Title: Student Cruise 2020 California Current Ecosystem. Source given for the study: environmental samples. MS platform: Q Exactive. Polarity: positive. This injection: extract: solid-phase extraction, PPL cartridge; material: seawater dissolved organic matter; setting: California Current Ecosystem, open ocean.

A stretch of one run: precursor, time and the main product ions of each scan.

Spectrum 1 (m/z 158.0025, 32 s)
mz & relative abundance \\
78.998 & 21 \\
97.008 & 61 \\
106.992 & 83 \\
111.969 & 6 \\
125.003 & 100 \\
130.017 & 4 \\

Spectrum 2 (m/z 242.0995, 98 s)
mz & relative abundance \\
108.081 & 3 \\
124.076 & 3 \\
140.070 & 3 \\
150.091 & 4 \\
164.070 & 3 \\
164.107 & 3 \\
168.065 & 3 \\
168.101 & 3 \\
178.085 & 3 \\
182.081 & 5 \\
182.116 & 4 \\
196.133 & 6 \\
201.073 & 3 \\
210.075 & 3 \\
224.091 & 6 \\
224.127 & 4 \\
224.164 & 4 \\
242.099 & 100 \\

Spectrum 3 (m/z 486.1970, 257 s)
mz & relative abundance \\
313.106 & 39 \\
345.133 & 38 \\
359.112 & 50 \\
369.134 & 37 \\
373.129 & 53 \\
387.147 & 82 \\
391.102 & 41 \\
391.146 & 53 \\
405.117 & 48 \\
405.162 & 56 \\
415.136 & 43 \\
419.141 & 43 \\
433.153 & 100 \\
437.155 & 37 \\
451.117 & 53 \\
451.169 & 94 \\
469.183 & 38 \\
486.203 & 79 \\

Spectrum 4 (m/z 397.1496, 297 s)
mz & relative abundance \\
203.106 & 46 \\
213.091 & 51 \\
227.107 & 53 \\
231.101 & 55 \\
241.086 & 44 \\
255.102 & 45 \\
273.113 & 61 \\
287.093 & 43 \\
301.108 & 59 \\
319.120 & 60 \\
351.145 & 44 \\
362.127 & 54 \\
365.131 & 87 \\
379.138 & 73 \\
379.183 & 45 \\
380.130 & 60 \\
380.183 & 57 \\
397.153 & 100 \\

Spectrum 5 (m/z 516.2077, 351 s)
mz & relative abundance \\
297.112 & 51 \\
301.108 & 46 \\
315.123 & 68 \\
329.101 & 49 \\
343.117 & 65 \\
357.134 & 47 \\
361.128 & 58 \\
371.111 & 50 \\
375.145 & 50 \\
389.120 & 70 \\
403.137 & 84 \\
407.132 & 48 \\
421.150 & 88 \\
431.125 & 45 \\
449.141 & 100 \\
463.148 & 48 \\
467.152 & 61 \\
481.167 & 66 \\

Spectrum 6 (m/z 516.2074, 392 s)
mz & relative abundance \\
273.112 & 48 \\
301.107 & 62 \\
329.102 & 59 \\
343.117 & 77 \\
357.095 & 47 \\
357.135 & 47 \\
361.128 & 64 \\
371.110 & 50 \\
371.152 & 46 \\
389.119 & 85 \\
403.135 & 69 \\
407.130 & 51 \\
421.147 & 100 \\
431.132 & 53 \\
439.157 & 50 \\
449.135 & 92 \\
467.151 & 75 \\
481.164 & 67 \\

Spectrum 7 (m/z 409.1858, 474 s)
mz & relative abundance \\
211.112 & 61 \\
215.107 & 63 \\
225.127 & 51 \\
229.122 & 87 \\
239.107 & 55 \\
243.138 & 67 \\
253.123 & 57 \\
257.117 & 75 \\
271.097 & 51 \\
271.133 & 87 \\
285.148 & 59 \\
289.144 & 55 \\
299.128 & 92 \\
313.143 & 64 \\
317.138 & 87 \\
331.154 & 100 \\
359.148 & 75 \\
377.160 & 71 \\

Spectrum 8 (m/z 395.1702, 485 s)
mz & relative abundance \\
197.096 & 59 \\
215.107 & 81 \\
229.087 & 51 \\
229.122 & 78 \\
243.102 & 85 \\
243.138 & 52 \\
257.117 & 100 \\
271.097 & 53 \\
275.128 & 62 \\
285.112 & 84 \\
285.148 & 56 \\
289.143 & 52 \\
303.123 & 82 \\
317.138 & 76 \\
317.175 & 57 \\
335.149 & 57 \\
363.142 & 58 \\
395.168 & 89 \\

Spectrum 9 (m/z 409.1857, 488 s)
mz & relative abundance \\
211.112 & 68 \\
215.107 & 64 \\
229.122 & 77 \\
239.107 & 55 \\
243.101 & 65 \\
253.122 & 72 \\
257.117 & 72 \\
271.133 & 100 \\
285.112 & 63 \\
285.149 & 57 \\
289.144 & 56 \\
299.128 & 88 \\
317.139 & 93 \\
327.123 & 50 \\
331.154 & 89 \\
345.134 & 53 \\
359.149 & 67 \\
377.160 & 71 \\

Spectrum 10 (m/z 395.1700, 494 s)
mz & relative abundance \\
119.086 & 54 \\
147.080 & 50 \\
157.101 & 47 \\
171.117 & 58 \\
197.096 & 47 \\
215.107 & 88 \\
217.122 & 49 \\
229.122 & 59 \\
243.101 & 68 \\
257.117 & 82 \\
257.153 & 50 \\
275.128 & 56 \\
285.112 & 66 \\
303.123 & 100 \\
317.138 & 63 \\
317.175 & 70 \\
363.143 & 59 \\
395.166 & 77 \\

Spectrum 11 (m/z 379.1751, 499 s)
mz & relative abundance \\
157.101 & 46 \\
171.117 & 47 \\
199.112 & 53 \\
213.091 & 39 \\
213.127 & 43 \\
227.107 & 70 \\
241.122 & 68 \\
245.117 & 42 \\
255.138 & 40 \\
259.133 & 74 \\
269.117 & 51 \\
273.149 & 40 \\
287.128 & 84 \\
301.144 & 75 \\
319.154 & 63 \\
329.138 & 42 \\
347.149 & 65 \\
379.174 & 100 \\

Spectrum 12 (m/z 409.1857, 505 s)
mz & relative abundance \\
211.112 & 71 \\
215.107 & 65 \\
229.122 & 83 \\
239.107 & 65 \\
243.101 & 65 \\
243.138 & 62 \\
253.123 & 57 \\
257.117 & 82 \\
271.133 & 100 \\
275.128 & 50 \\
285.113 & 51 \\
289.144 & 54 \\
299.128 & 97 \\
317.138 & 90 \\
331.154 & 68 \\
345.133 & 59 \\
359.149 & 56 \\
377.158 & 89 \\

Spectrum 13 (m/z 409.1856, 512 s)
mz & relative abundance \\
211.112 & 58 \\
215.107 & 53 \\
229.122 & 75 \\
239.107 & 66 \\
243.102 & 47 \\
243.138 & 53 \\
253.123 & 53 \\
257.117 & 72 \\
271.133 & 100 \\
285.148 & 43 \\
289.144 & 46 \\
299.128 & 87 \\
317.138 & 85 \\
331.154 & 69 \\
345.133 & 42 \\
349.164 & 47 \\
359.148 & 46 \\
377.159 & 63 \\

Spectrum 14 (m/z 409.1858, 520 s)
mz & relative abundance \\
211.112 & 57 \\
215.107 & 60 \\
229.122 & 70 \\
239.107 & 63 \\
243.101 & 54 \\
243.138 & 59 \\
253.123 & 48 \\
257.117 & 86 \\
271.133 & 80 \\
285.112 & 53 \\
289.144 & 50 \\
299.128 & 93 \\
317.139 & 80 \\
331.154 & 73 \\
345.133 & 56 \\
349.165 & 51 \\
377.159 & 77 \\
409.190 & 100 \\

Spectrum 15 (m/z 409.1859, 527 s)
mz & relative abundance \\
211.112 & 59 \\
215.107 & 58 \\
229.122 & 72 \\
239.107 & 59 \\
243.138 & 66 \\
257.117 & 79 \\
271.133 & 100 \\
285.112 & 57 \\
289.143 & 50 \\
299.128 & 94 \\
299.164 & 45 \\
303.159 & 47 \\
317.139 & 85 \\
331.154 & 65 \\
345.132 & 46 \\
349.164 & 51 \\
377.159 & 68 \\
409.190 & 89 \\

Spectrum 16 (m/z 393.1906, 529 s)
mz & relative abundance \\
185.096 & 49 \\
199.111 & 47 \\
213.091 & 45 \\
213.127 & 53 \\
227.107 & 59 \\
227.143 & 46 \\
241.122 & 73 \\
255.103 & 46 \\
255.138 & 84 \\
273.147 & 47 \\
283.133 & 69 \\
301.144 & 100 \\
315.159 & 93 \\
333.170 & 53 \\
343.154 & 56 \\
361.165 & 79 \\
376.183 & 53 \\
393.196 & 98 \\

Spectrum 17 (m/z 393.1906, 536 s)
mz & relative abundance \\
157.101 & 52 \\
185.096 & 48 \\
199.112 & 52 \\
213.127 & 58 \\
227.107 & 61 \\
241.122 & 92 \\
255.138 & 83 \\
259.132 & 52 \\
269.117 & 53 \\
273.149 & 71 \\
283.133 & 77 \\
301.143 & 88 \\
315.159 & 80 \\
329.138 & 49 \\
333.170 & 67 \\
343.154 & 67 \\
361.165 & 82 \\
393.195 & 100 \\

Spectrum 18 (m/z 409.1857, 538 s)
mz & relative abundance \\
173.096 & 49 \\
197.096 & 54 \\
211.112 & 68 \\
215.107 & 68 \\
229.123 & 83 \\
239.107 & 81 \\
243.138 & 56 \\
257.117 & 100 \\
271.133 & 91 \\
285.112 & 57 \\
289.144 & 66 \\
299.128 & 96 \\
299.164 & 50 \\
317.139 & 90 \\
331.154 & 72 \\
345.133 & 47 \\
377.157 & 60 \\
409.190 & 92 \\

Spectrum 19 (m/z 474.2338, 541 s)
mz & relative abundance \\
227.108 & 54 \\
245.117 & 68 \\
255.102 & 43 \\
259.132 & 44 \\
273.112 & 68 \\
287.128 & 71 \\
291.123 & 47 \\
301.107 & 54 \\
305.139 & 60 \\
315.123 & 62 \\
333.134 & 77 \\
347.149 & 68 \\
365.160 & 79 \\
375.143 & 65 \\
379.180 & 48 \\
393.153 & 95 \\
407.169 & 59 \\
425.185 & 100 \\

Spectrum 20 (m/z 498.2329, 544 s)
mz & relative abundance \\
269.118 & 44 \\
283.133 & 50 \\
297.112 & 44 \\
301.143 & 40 \\
311.128 & 60 \\
325.144 & 40 \\
329.139 & 56 \\
339.122 & 49 \\
343.154 & 62 \\
357.132 & 54 \\
371.146 & 67 \\
389.160 & 67 \\
399.136 & 40 \\
403.172 & 50 \\
417.149 & 63 \\
421.186 & 38 \\
431.160 & 45 \\
449.175 & 100 \\

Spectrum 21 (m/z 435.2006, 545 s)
mz & relative abundance \\
107.086 & 55 \\
223.112 & 59 \\
227.107 & 56 \\
237.128 & 60 \\
241.122 & 57 \\
255.138 & 64 \\
265.123 & 59 \\
269.118 & 63 \\
269.152 & 57 \\
283.133 & 84 \\
297.149 & 86 \\
311.128 & 60 \\
315.159 & 59 \\
325.143 & 94 \\
343.154 & 100 \\
357.169 & 77 \\
385.160 & 67 \\
403.173 & 85 \\

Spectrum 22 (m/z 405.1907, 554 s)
mz & relative abundance \\
211.112 & 30 \\
225.127 & 27 \\
239.107 & 20 \\
253.122 & 29 \\
267.138 & 31 \\
271.132 & 18 \\
281.117 & 18 \\
285.149 & 29 \\
295.133 & 22 \\
299.128 & 17 \\
313.143 & 40 \\
327.159 & 28 \\
331.155 & 18 \\
341.137 & 18 \\
345.170 & 36 \\
355.153 & 23 \\
373.165 & 36 \\
405.189 & 100 \\

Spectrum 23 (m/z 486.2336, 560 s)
mz & relative abundance \\
229.122 & 64 \\
257.117 & 55 \\
285.112 & 64 \\
299.128 & 73 \\
313.143 & 47 \\
317.139 & 88 \\
327.122 & 73 \\
327.159 & 46 \\
331.154 & 53 \\
345.133 & 78 \\
359.148 & 97 \\
373.124 & 43 \\
377.159 & 100 \\
391.175 & 58 \\
405.149 & 78 \\
409.184 & 45 \\
419.163 & 57 \\
437.178 & 96 \\

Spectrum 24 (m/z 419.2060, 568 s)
mz & relative abundance \\
183.117 & 26 \\
225.128 & 23 \\
239.106 & 23 \\
239.143 & 25 \\
253.123 & 23 \\
267.138 & 25 \\
281.153 & 39 \\
299.128 & 23 \\
299.164 & 26 \\
309.148 & 34 \\
313.143 & 24 \\
327.122 & 26 \\
327.160 & 39 \\
341.174 & 41 \\
359.187 & 29 \\
369.169 & 25 \\
387.183 & 41 \\
419.205 & 100 \\

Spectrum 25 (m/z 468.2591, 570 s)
mz & relative abundance \\
281.154 & 59 \\
299.128 & 67 \\
313.143 & 70 \\
313.180 & 67 \\
327.160 & 65 \\
331.154 & 57 \\
341.138 & 64 \\
341.175 & 100 \\
359.149 & 89 \\
359.186 & 74 \\
373.164 & 63 \\
373.203 & 67 \\
387.185 & 64 \\
391.170 & 67 \\
401.200 & 93 \\
419.160 & 92 \\
419.208 & 95 \\
433.231 & 58 \\

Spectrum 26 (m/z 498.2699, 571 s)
mz & relative abundance \\
269.117 & 59 \\
297.148 & 49 \\
301.144 & 50 \\
311.128 & 58 \\
311.164 & 51 \\
325.143 & 50 \\
329.138 & 61 \\
339.159 & 58 \\
343.154 & 59 \\
357.133 & 86 \\
371.187 & 73 \\
389.155 & 72 \\
389.204 & 56 \\
399.186 & 53 \\
417.144 & 59 \\
431.216 & 62 \\
449.170 & 100 \\
449.224 & 49 \\

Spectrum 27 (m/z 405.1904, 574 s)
mz & relative abundance \\
157.101 & 22 \\
171.117 & 25 \\
211.112 & 28 \\
213.128 & 55 \\
225.128 & 29 \\
239.143 & 23 \\
253.123 & 38 \\
267.138 & 36 \\
285.148 & 31 \\
295.132 & 38 \\
299.128 & 22 \\
313.143 & 38 \\
327.158 & 30 \\
327.195 & 22 \\
328.013 & 28 \\
345.170 & 35 \\
373.162 & 42 \\
405.189 & 100 \\

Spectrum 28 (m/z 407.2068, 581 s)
mz & relative abundance \\
213.128 & 46 \\
227.107 & 47 \\
227.142 & 43 \\
241.123 & 50 \\
245.117 & 42 \\
255.138 & 65 \\
269.153 & 69 \\
273.148 & 45 \\
283.133 & 58 \\
287.165 & 47 \\
297.149 & 74 \\
315.159 & 100 \\
329.174 & 56 \\
343.154 & 52 \\
347.185 & 43 \\
357.169 & 46 \\
375.180 & 82 \\
407.212 & 92 \\

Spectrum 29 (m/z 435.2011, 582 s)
mz & relative abundance \\
107.086 & 23 \\
119.086 & 21 \\
121.102 & 21 \\
157.101 & 20 \\
171.117 & 21 \\
237.129 & 23 \\
255.138 & 27 \\
269.119 & 22 \\
269.152 & 21 \\
283.133 & 32 \\
297.149 & 24 \\
311.128 & 25 \\
325.143 & 27 \\
325.179 & 22 \\
343.154 & 31 \\
375.179 & 24 \\
403.171 & 28 \\
435.199 & 100 \\

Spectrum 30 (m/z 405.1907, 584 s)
mz & relative abundance \\
157.101 & 19 \\
211.111 & 21 \\
225.127 & 27 \\
239.107 & 20 \\
239.143 & 25 \\
253.122 & 33 \\
267.137 & 30 \\
271.131 & 21 \\
285.147 & 26 \\
295.131 & 21 \\
313.141 & 33 \\
313.178 & 23 \\
327.157 & 24 \\
341.136 & 20 \\
345.168 & 33 \\
355.154 & 21 \\
373.163 & 31 \\
405.186 & 100 \\

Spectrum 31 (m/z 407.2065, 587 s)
mz & relative abundance \\
171.117 & 53 \\
173.096 & 58 \\
199.112 & 62 \\
227.107 & 52 \\
237.128 & 56 \\
241.122 & 60 \\
255.138 & 86 \\
269.154 & 81 \\
283.133 & 58 \\
287.164 & 55 \\
297.149 & 84 \\
301.143 & 63 \\
315.159 & 89 \\
329.175 & 70 \\
343.154 & 53 \\
347.186 & 58 \\
375.181 & 68 \\
407.212 & 100 \\

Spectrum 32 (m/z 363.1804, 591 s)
mz & relative abundance \\
119.086 & 43 \\
171.117 & 47 \\
183.117 & 49 \\
197.133 & 54 \\
211.112 & 50 \\
225.128 & 72 \\
229.122 & 56 \\
243.138 & 100 \\
253.122 & 56 \\
257.153 & 58 \\
271.133 & 91 \\
285.149 & 52 \\
285.185 & 58 \\
303.159 & 59 \\
313.180 & 49 \\
331.154 & 70 \\
331.190 & 59 \\
363.177 & 65 \\

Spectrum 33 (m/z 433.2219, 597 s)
mz & relative abundance \\
105.070 & 67 \\
107.086 & 79 \\
119.086 & 71 \\
121.101 & 59 \\
131.086 & 57 \\
145.101 & 59 \\
171.117 & 55 \\
225.128 & 60 \\
253.123 & 61 \\
267.138 & 55 \\
281.154 & 76 \\
295.170 & 88 \\
309.149 & 71 \\
313.180 & 59 \\
323.165 & 87 \\
341.175 & 100 \\
355.190 & 72 \\
401.198 & 95 \\

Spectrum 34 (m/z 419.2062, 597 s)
mz & relative abundance \\
95.086 & 21 \\
105.070 & 22 \\
119.086 & 24 \\
133.101 & 22 \\
157.101 & 22 \\
173.096 & 21 \\
225.127 & 21 \\
239.143 & 30 \\
267.139 & 35 \\
281.154 & 27 \\
299.164 & 25 \\
309.149 & 26 \\
327.159 & 36 \\
341.175 & 22 \\
359.186 & 23 \\
387.176 & 33 \\
387.226 & 21 \\
419.205 & 100 \\

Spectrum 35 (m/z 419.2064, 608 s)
mz & relative abundance \\
105.070 & 18 \\
119.086 & 19 \\
133.101 & 27 \\
157.101 & 20 \\
197.132 & 20 \\
225.129 & 18 \\
239.143 & 18 \\
253.123 & 20 \\
267.138 & 30 \\
281.154 & 19 \\
295.133 & 22 \\
295.170 & 18 \\
299.164 & 24 \\
309.149 & 23 \\
309.185 & 17 \\
327.159 & 33 \\
341.175 & 18 \\
419.203 & 100 \\

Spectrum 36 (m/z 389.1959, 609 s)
mz & relative abundance \\
133.101 & 25 \\
209.133 & 32 \\
223.113 & 26 \\
227.108 & 28 \\
237.128 & 41 \\
251.144 & 34 \\
255.138 & 34 \\
269.154 & 57 \\
279.138 & 27 \\
283.169 & 26 \\
297.149 & 56 \\
311.164 & 32 \\
315.159 & 24 \\
325.143 & 26 \\
329.175 & 46 \\
357.170 & 52 \\
357.208 & 29 \\
389.192 & 100 \\

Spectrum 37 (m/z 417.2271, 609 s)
mz & relative abundance \\
119.086 & 45 \\
133.102 & 39 \\
145.101 & 41 \\
147.117 & 41 \\
157.101 & 38 \\
159.117 & 57 \\
187.111 & 48 \\
237.128 & 42 \\
265.158 & 43 \\
297.185 & 45 \\
307.169 & 49 \\
311.164 & 78 \\
325.180 & 50 \\
335.166 & 39 \\
339.196 & 48 \\
353.175 & 91 \\
367.191 & 100 \\
385.203 & 94 \\

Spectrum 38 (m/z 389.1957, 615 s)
mz & relative abundance \\
119.086 & 31 \\
145.101 & 26 \\
183.117 & 25 \\
195.117 & 26 \\
209.133 & 33 \\
223.112 & 25 \\
237.128 & 28 \\
251.143 & 35 \\
255.138 & 38 \\
269.154 & 60 \\
279.138 & 31 \\
283.170 & 28 \\
297.149 & 59 \\
311.164 & 34 \\
311.201 & 24 \\
329.175 & 45 \\
357.170 & 52 \\
389.192 & 100 \\

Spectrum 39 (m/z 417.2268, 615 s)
mz & relative abundance \\
119.086 & 77 \\
133.101 & 79 \\
145.101 & 59 \\
157.101 & 61 \\
159.117 & 56 \\
171.117 & 64 \\
223.148 & 58 \\
237.164 & 60 \\
251.143 & 56 \\
253.122 & 56 \\
265.158 & 66 \\
279.174 & 83 \\
297.149 & 57 \\
307.169 & 77 \\
325.180 & 93 \\
339.196 & 57 \\
357.206 & 62 \\
385.204 & 100 \\

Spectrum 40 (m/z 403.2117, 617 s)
mz & relative abundance \\
119.086 & 25 \\
121.101 & 29 \\
133.101 & 25 \\
209.133 & 30 \\
251.144 & 34 \\
269.154 & 32 \\
283.169 & 39 \\
284.267 & 58 \\
293.154 & 29 \\
297.148 & 25 \\
311.164 & 55 \\
325.180 & 31 \\
339.159 & 28 \\
343.190 & 43 \\
371.185 & 56 \\
371.223 & 25 \\
385.243 & 27 \\
403.210 & 100 \\

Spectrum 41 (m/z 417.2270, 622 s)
mz & relative abundance \\
95.086 & 22 \\
105.070 & 23 \\
107.086 & 19 \\
119.086 & 21 \\
121.101 & 21 \\
133.101 & 19 \\
159.118 & 20 \\
171.117 & 19 \\
237.164 & 19 \\
251.144 & 18 \\
265.159 & 26 \\
297.185 & 23 \\
307.170 & 23 \\
325.180 & 27 \\
339.196 & 19 \\
357.205 & 23 \\
385.203 & 36 \\
417.231 & 100 \\

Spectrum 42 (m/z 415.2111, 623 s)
mz & relative abundance \\
95.086 & 14 \\
107.086 & 16 \\
119.086 & 19 \\
121.101 & 13 \\
145.101 & 14 \\
159.117 & 15 \\
171.117 & 17 \\
173.096 & 13 \\
223.148 & 14 \\
277.159 & 14 \\
281.154 & 16 \\
295.169 & 17 \\
323.164 & 14 \\
355.190 & 20 \\
383.183 & 22 \\
383.228 & 16 \\
397.237 & 13 \\
415.207 & 100 \\

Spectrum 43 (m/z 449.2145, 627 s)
mz & relative abundance \\
95.086 & 57 \\
107.086 & 82 \\
119.086 & 72 \\
121.102 & 61 \\
145.102 & 69 \\
159.117 & 58 \\
173.097 & 62 \\
183.117 & 56 \\
197.133 & 60 \\
201.128 & 61 \\
209.133 & 57 \\
223.149 & 58 \\
297.186 & 65 \\
325.180 & 83 \\
339.196 & 78 \\
367.192 & 56 \\
400.222 & 71 \\
413.190 & 100 \\

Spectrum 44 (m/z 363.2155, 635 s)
mz & relative abundance \\
87.045 & 25 \\
90.977 & 42 \\
103.039 & 31 \\
119.086 & 21 \\
158.964 & 29 \\
185.133 & 20 \\
211.148 & 26 \\
225.164 & 20 \\
240.147 & 21 \\
253.160 & 23 \\
271.170 & 34 \\
285.187 & 29 \\
286.188 & 34 \\
289.159 & 29 \\
303.201 & 22 \\
314.182 & 24 \\
331.191 & 20 \\
363.213 & 100 \\

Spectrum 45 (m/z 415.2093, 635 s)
mz & relative abundance \\
81.070 & 9 \\
93.070 & 6 \\
95.086 & 7 \\
107.086 & 9 \\
119.086 & 17 \\
121.101 & 6 \\
145.101 & 8 \\
157.101 & 7 \\
199.111 & 6 \\
281.153 & 6 \\
295.169 & 6 \\
303.083 & 8 \\
323.201 & 8 \\
337.216 & 8 \\
355.226 & 6 \\
383.183 & 8 \\
383.227 & 9 \\
415.208 & 100 \\

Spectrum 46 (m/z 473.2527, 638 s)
mz & relative abundance \\
81.070 & 10 \\
93.070 & 15 \\
95.050 & 14 \\
95.086 & 17 \\
107.086 & 16 \\
109.065 & 11 \\
119.086 & 13 \\
121.102 & 15 \\
133.101 & 15 \\
145.101 & 18 \\
157.101 & 12 \\
159.117 & 12 \\
163.112 & 11 \\
185.132 & 14 \\
197.096 & 11 \\
209.133 & 10 \\
437.233 & 13 \\
473.249 & 100 \\

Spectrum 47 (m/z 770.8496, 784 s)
mz & relative abundance \\
90.977 & 23 \\
135.036 & 3 \\
158.964 & 28 \\
184.073 & 3 \\
226.951 & 100 \\
294.940 & 5 \\
362.926 & 33 \\
384.858 & 3 \\
430.916 & 14 \\
525.511 & 3 \\
602.493 & 4 \\
735.151 & 4 \\

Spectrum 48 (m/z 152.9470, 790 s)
mz & relative abundance \\
88.005 & 15 \\
88.953 & 20 \\
89.002 & 76 \\
98.008 & 33 \\
100.015 & 30 \\
101.012 & 10 \\
102.022 & 10 \\
102.948 & 9 \\
109.019 & 7 \\
111.969 & 100 \\
112.018 & 17 \\
113.964 & 7 \\
115.964 & 9 \\
117.960 & 37 \\
129.979 & 23 \\
130.017 & 16 \\
135.970 & 21 \\
140.976 & 10 \\
